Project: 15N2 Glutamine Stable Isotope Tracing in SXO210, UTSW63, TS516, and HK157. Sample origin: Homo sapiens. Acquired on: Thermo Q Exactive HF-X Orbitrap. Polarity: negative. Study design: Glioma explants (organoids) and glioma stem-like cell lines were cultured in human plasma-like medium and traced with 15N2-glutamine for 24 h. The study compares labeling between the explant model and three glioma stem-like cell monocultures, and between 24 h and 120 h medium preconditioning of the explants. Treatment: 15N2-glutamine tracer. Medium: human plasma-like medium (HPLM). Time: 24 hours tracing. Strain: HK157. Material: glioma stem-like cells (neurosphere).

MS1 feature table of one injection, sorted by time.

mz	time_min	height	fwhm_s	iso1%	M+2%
180.017	13.62	9.1e4	78	-	-
96.977	13.62	3.4e4	49	-	-
426.902	13.64	4.0e4	48	-	-
654.846	13.64	3.5e4	68	-	-
154.966	13.64	3.3e4	60	-	-
87.047	13.66	3.7e4	20	-	-
187.097	13.66	3.4e4	121	-	-
132.030	13.68	5.0e4	9	-	-
260.873	13.68	3.2e4	13	-	-
388.891	13.70	2.7e5	180	-	-
236.105	13.72	3.7e4	39	-	-
178.972	13.72	3.4e4	8	-	-
354.921	13.72	3.4e4	60	-	-
141.048	13.76	4.9e4	47	-	-
162.982	13.76	4.2e4	43	-	-
131.071	13.76	3.7e4	14	-	-
126.905	13.76	3.3e4	33	-	-
195.906	13.78	3.3e5	48	-	-
168.993	13.80	4.2e4	25	-	-
137.018	13.80	3.3e4	15	-	-
140.986	13.82	5.0e4	22	-	-
168.949	13.84	7.5e4	23	-	-
119.059	13.84	5.4e4	65	-	-
384.834	13.84	4.7e4	28	-	-
184.938	13.84	4.5e4	122	-	-
292.916	13.84	3.4e4	47	-	-
329.924	13.88	1.7e5	166	-	-
196.902	13.88	5.7e4	32	-	-
374.961	13.88	3.5e4	84	-	-
134.047	13.90	8.3e4	125	-	-
119.011	13.90	4.3e4	40	-	-
169.098	13.90	3.5e4	130	-	-
434.928	13.92	6.6e4	112	-	-
370.881	13.94	2.5e5	186	-	-
352.925	13.94	1.2e5	153	-	-
293.175	13.94	8.3e4	139	-	-
168.986	13.94	6.8e4	8	-	-
292.904	13.94	6.0e4	37	-	-
214.926	13.94	4.0e4	53	-	-
238.993	13.96	4.9e4	104	-	-
330.929	13.96	4.1e4	88	-	-
101.042	13.96	3.4e4	46	-	-
178.969	13.96	3.4e4	83	-	-
250.947	13.98	5.4e5	166	-	-
310.914	14.01	2.8e5	137	-	-
396.889	14.01	5.6e4	170	-	-
384.986	14.01	4.7e4	72	-	-
378.932	14.01	3.4e4	68	-	-
474.866	14.03	1.0e5	99	-	-
438.899	14.03	7.8e4	143	-	-
332.951	14.03	4.7e4	112	-	-
566.840	14.03	3.9e4	48	-	-
217.029	14.05	1.7e5	12	-	-
109.040	14.05	4.3e4	64	-	-
556.869	14.07	7.5e4	99	-	-
408.906	14.09	4.6e4	56	-	-
234.999	14.09	4.1e4	50	-	-
178.972	14.09	4.0e4	27	-	-
196.904	14.11	4.2e4	42	-	-
99.006	14.13	5.3e5	26	-	-
154.959	14.13	2.2e5	145	-	-
121.031	14.15	1.2e5	147	-	-
180.017	14.15	9.6e4	48	-	-
334.969	14.15	4.5e4	30	-	-
173.082	14.15	3.3e4	61	-	-
466.868	14.15	3.2e4	23	-	-
276.943	14.17	3.4e4	104	-	-
139.007	14.19	5.8e4	29	-	-
146.987	14.19	3.7e4	25	-	-
292.958	14.21	2.2e5	153	-	-
412.863	14.21	6.3e4	139	-	-
390.888	14.21	4.0e4	127	-	-
294.993	14.21	3.5e4	76	-	-
386.883	14.21	3.3e4	26	-	-
330.921	14.23	1.3e5	138	-	-
299.002	14.23	5.9e4	81	-	-
118.993	14.23	3.3e4	20	-	-
256.991	14.25	3.3e5	156	-	-
286.912	14.25	8.5e4	120	-	-
384.959	14.27	5.5e4	9	-	-
237.124	14.27	3.5e4	99	-	-
440.883	14.27	3.4e4	68	-	-
221.018	14.27	3.3e4	95	-	-
154.966	14.29	3.4e4	48	-	-
181.018	14.29	3.2e4	103	-	-
386.977	14.29	3.1e4	34	-	-
214.981	14.31	4.0e5	149	-	-
140.985	14.31	5.5e4	35	-	-
392.917	14.33	1.2e5	139	-	-
194.909	14.33	4.1e4	7	-	-
430.860	14.35	6.6e4	87	-	-
452.884	14.35	4.6e4	99	-	-
494.866	14.35	4.5e4	110	-	-
156.991	14.37	6.5e5	7	-	-
164.011	14.37	4.9e4	19	-	-
196.970	14.38	1.1e5	125	-	-
124.040	14.38	8.3e4	99	-	-
96.977	14.38	3.3e4	9	-	-
208.934	14.40	4.5e5	125	-	-
263.035	14.40	6.3e4	103	-	-
172.970	14.42	3.6e5	143	-	-
120.972	14.42	6.8e4	39	-	-
140.986	14.42	4.3e4	11	-	-
312.911	14.42	3.9e4	89	-	-
484.879	14.44	8.6e4	74	-	-
410.928	14.44	7.0e4	102	-	-
155.004	14.44	6.7e4	7	-	-
94.030	14.44	3.7e4	14	-	-
352.883	14.44	3.2e4	99	-	-
94.993	14.46	5.3e5	47	-	-
101.062	14.46	7.2e4	13	-	-
370.935	14.48	8.2e4	30	-	-
526.848	14.48	5.3e4	56	-	-
644.818	14.48	3.4e4	51	-	-
194.910	14.48	3.4e4	7	-	-
87.045	14.50	5.1e5	6	-	-
119.011	14.50	4.0e4	11	-	-
573.843	14.50	3.5e4	6	-	-
73.017	14.65	6.3e4	15	-	-
84.009	14.69	4.8e4	14	-	-
384.835	14.73	4.4e5	11	-	-
241.056	14.73	3.1e5	16	-	-
362.970	14.73	1.2e5	9	-	-
78.919	14.73	9.7e4	10	-	-
239.064	14.73	6.2e4	12	-	-
168.687	14.73	3.9e4	13	-	-
74.991	14.73	3.8e4	22	-	-
386.957	14.73	3.4e4	19	-	-
170.033	14.73	3.1e4	7	-	-
385.009	14.75	1.6e5	11	-	-
384.948	14.75	1.4e5	14	-	-
224.849	14.75	1.2e5	13	-	-
116.997	14.75	6.0e4	17	-	-
224.028	14.77	3.5e5	16	-	-
313.078	14.77	1.3e5	16	-	-
402.084	14.77	9.2e4	12	-	-
149.009	14.77	7.6e4	6	-	-
197.059	14.77	6.7e4	9	-	-
371.066	14.77	5.1e4	7	-	-
77.591	14.77	3.8e4	14	-	-
356.979	14.77	3.2e4	12	-	-
196.984	14.79	3.5e5	16	-	-
76.988	14.79	2.8e5	11	-	-
246.981	14.79	1.6e5	9	-	-
91.022	14.79	1.5e5	12	-	-
297.047	14.79	1.0e5	13	-	-
85.004	14.79	9.6e4	6	-	-
270.078	14.79	9.5e4	13	-	-
75.962	14.79	9.5e4	8	-	-
346.974	14.79	7.7e4	7	-	-
334.974	14.79	7.4e4	12	-	-
165.041	14.81	2.0e5	16	-	-
224.851	14.81	1.7e5	12	-	-
165.058	14.81	6.4e4	13	-	-
94.993	14.83	4.4e4	17	-	-
119.035	14.91	1.1e5	5	-	-
384.949	14.96	1.4e5	15	-	-
270.078	14.98	1.1e5	12	-	-
169.566	14.98	3.8e4	17	-	-
78.919	15.00	7.6e4	12	-	-
234.914	15.00	5.6e4	26	-	-
221.049	15.00	4.1e4	15	-	-
168.415	15.00	3.3e4	29	-	-
240.063	15.02	1.2e5	16	-	-
297.047	15.02	7.7e4	13	-	-
80.917	15.02	7.7e4	12	-	-
239.064	15.02	4.6e4	9	-	-
239.064	15.02	3.5e4	16	-	-
196.059	15.04	3.9e5	12	-	-
240.059	15.04	3.8e5	13	-	-
386.977	15.04	3.5e5	37	-	-
168.977	15.04	2.6e5	14	-	-
237.080	15.04	1.5e5	14	-	-
197.059	15.04	4.6e4	5	-	-
168.687	15.04	3.7e4	10	-	-
77.591	15.04	3.4e4	12	-	-
168.983	15.06	5.6e5	13	-	-
92.011	15.06	2.2e5	13	-	-
385.013	15.06	1.9e5	19	-	-
384.926	15.06	1.6e5	9	-	-
91.022	15.06	1.5e5	14	-	-
400.967	15.06	1.3e5	9	-	-
224.031	15.06	1.2e5	13	-	-
362.970	15.06	8.8e4	12	-	-
85.004	15.06	3.3e4	7	-	-
235.047	15.08	6.3e4	40	-	-
93.018	15.08	4.5e4	24	-	-
72.993	15.10	3.2e4	13	-	-
84.009	15.12	6.1e4	19	-	-
383.934	15.12	3.8e4	46	-	-
224.853	15.16	9.0e4	20	-	-
95.980	15.24	1.0e5	13	-	-
170.996	15.26	3.3e4	16	-	-
178.030	15.29	3.4e4	12	-	-
94.963	15.31	5.7e4	14	-	-
184.961	15.35	5.5e4	22	-	-
169.003	15.37	2.0e5	13	-	-
96.977	15.39	1.4e5	15	-	-
165.986	15.43	6.2e5	6	-	-
96.244	15.43	3.1e5	38	-	-
240.059	15.43	1.9e5	6	-	-
96.245	15.43	1.7e5	37	-	-
196.059	15.43	1.4e5	6	-	-
87.009	15.43	1.4e5	9	-	-
224.028	15.43	1.4e5	8	-	-
241.056	15.43	1.3e5	7	-	-
165.058	15.43	1.3e5	12	-	-
92.011	15.43	1.2e5	7	-	-
334.974	15.43	1.1e5	9	-	-
94.963	15.43	9.8e4	13	-	-
123.056	15.43	8.7e4	8	-	-
300.892	15.43	7.4e4	9	-	-
173.957	15.43	5.4e4	10	-	-
77.969	15.43	4.9e4	15	-	-
77.591	15.43	4.3e4	13	-	-
129.055	15.43	4.3e4	22	-	-
131.035	15.43	4.2e4	14	-	-
89.044	15.43	3.5e4	12	-	-
150.989	15.43	3.3e4	17	-	-
165.040	15.45	3.4e5	9	-	-
196.984	15.45	2.1e5	7	-	-
224.851	15.45	1.8e5	9	-	-
91.022	15.45	1.7e5	10	-	-
84.009	15.45	1.5e5	7	-	-
246.981	15.45	1.5e5	7	-	-
102.064	15.45	1.1e5	13	-	-
313.078	15.45	1.0e5	8	-	-
362.969	15.45	8.8e4	10	-	-
149.009	15.45	7.9e4	10	-	-
113.035	15.45	6.6e4	8	-	-
121.040	15.45	6.4e4	7	-	-
112.051	15.45	4.2e4	9	-	-
386.957	15.45	3.9e4	6	-	-
109.040	15.47	5.0e5	9	-	-
168.995	15.47	2.9e5	13	-	-
98.025	15.47	2.4e5	8	-	-
168.996	15.47	2.4e5	9	-	-
107.025	15.47	1.8e5	7	-	-
82.030	15.47	1.7e5	7	-	-
134.036	15.47	1.7e5	7	-	-
97.041	15.47	1.6e5	7	-	-
132.056	15.47	1.5e5	8	-	-
92.025	15.47	1.5e5	8	-	-
263.035	15.47	1.4e5	20	-	-
74.025	15.47	1.4e5	9	-	-
96.009	15.47	1.2e5	8	-	-
167.020	15.47	1.2e5	9	-	-
105.046	15.47	1.2e5	8	-	-
115.040	15.47	1.0e5	8	-	-
299.002	15.47	9.9e4	10	-	-
118.041	15.47	9.2e4	7	-	-
125.035	15.47	8.8e4	7	-	-
138.067	15.47	8.1e4	10	-	-
108.020	15.47	7.9e4	8	-	-
145.052	15.47	7.7e4	8	-	-
116.035	15.47	6.6e4	12	-	-
88.040	15.47	6.6e4	10	-	-
100.040	15.47	6.4e4	7	-	-
300.890	15.47	6.0e4	35	-	-
235.048	15.47	5.4e4	14	-	-
330.859	15.47	5.1e4	10	-	-
338.988	15.47	5.1e4	17	-	-
96.960	15.47	4.6e4	20	-	-
199.170	15.47	4.2e4	6	-	-
184.984	15.47	3.9e4	13	-	-
88.988	15.47	3.9e4	12	-	-
74.991	15.47	3.9e4	6	-	-
168.687	15.47	3.3e4	15	-	-
91.030	15.49	2.8e5	8	-	-
169.000	15.49	2.7e5	7	-	-
86.025	15.49	1.8e5	9	-	-
76.988	15.49	1.8e5	7	-	-
242.985	15.49	1.7e5	16	-	-
136.051	15.49	1.3e5	10	-	-
99.020	15.49	1.2e5	8	-	-
122.967	15.49	1.2e5	8	-	-
111.020	15.49	1.2e5	9	-	-
124.999	15.49	1.2e5	15	-	-
114.019	15.49	1.1e5	12	-	-
124.051	15.49	1.1e5	7	-	-
148.051	15.49	1.1e5	7	-	-
116.959	15.49	1.1e5	7	-	-
137.940	15.49	1.0e5	16	-	-
241.039	15.49	9.5e4	12	-	-
164.065	15.49	8.9e4	15	-	-
110.036	15.49	8.5e4	7	-	-
120.056	15.49	8.3e4	6	-	-
112.999	15.49	8.2e4	13	-	-
107.036	15.49	8.2e4	7	-	-
85.029	15.49	7.6e4	14	-	-
131.089	15.49	7.5e4	8	-	-
134.973	15.49	7.2e4	12	-	-
137.035	15.49	6.6e4	7	-	-
102.019	15.49	6.0e4	9	-	-
244.982	15.49	5.7e4	16	-	-
127.051	15.49	5.6e4	6	-	-
144.975	15.49	5.6e4	10	-	-
130.041	15.49	5.1e4	6	-	-
139.051	15.49	4.7e4	8	-	-
85.004	15.49	4.6e4	8	-	-
101.079	15.49	4.6e4	16	-	-
115.051	15.49	4.5e4	8	-	-
127.015	15.49	4.5e4	7	-	-
112.004	15.49	3.4e4	6	-	-
95.980	15.51	3.2e5	9	10	-
156.991	15.51	2.4e5	9	-	-
256.236	15.51	9.9e4	9	-	-
128.010	15.51	7.7e4	8	-	-
157.087	15.51	6.6e4	10	-	-
114.980	15.51	6.5e4	12	-	-
72.993	15.51	6.4e4	9	-	-
225.007	15.51	6.4e4	8	-	-
100.004	15.51	6.2e4	9	-	-
232.937	15.51	6.0e4	9	-	-
138.031	15.51	5.2e4	8	-	-
146.987	15.51	4.6e4	7	-	-
299.026	15.51	4.2e4	16	-	-
212.075	15.51	4.1e4	7	-	-
172.970	15.52	4.4e5	8	-	-
96.969	15.52	3.4e5	16	-	-
99.006	15.52	1.7e5	13	-	-
164.061	15.52	1.5e5	9	-	-
88.004	15.52	1.3e5	9	-	-
329.924	15.52	1.0e5	6	-	-
407.901	15.52	1.0e5	6	-	-
78.959	15.52	9.5e4	15	-	-
160.949	15.52	9.1e4	9	-	-
217.030	15.52	6.9e4	9	-	-
113.024	15.52	6.0e4	14	-	-
156.998	15.52	5.6e4	10	-	-
101.042	15.52	4.4e4	12	-	-
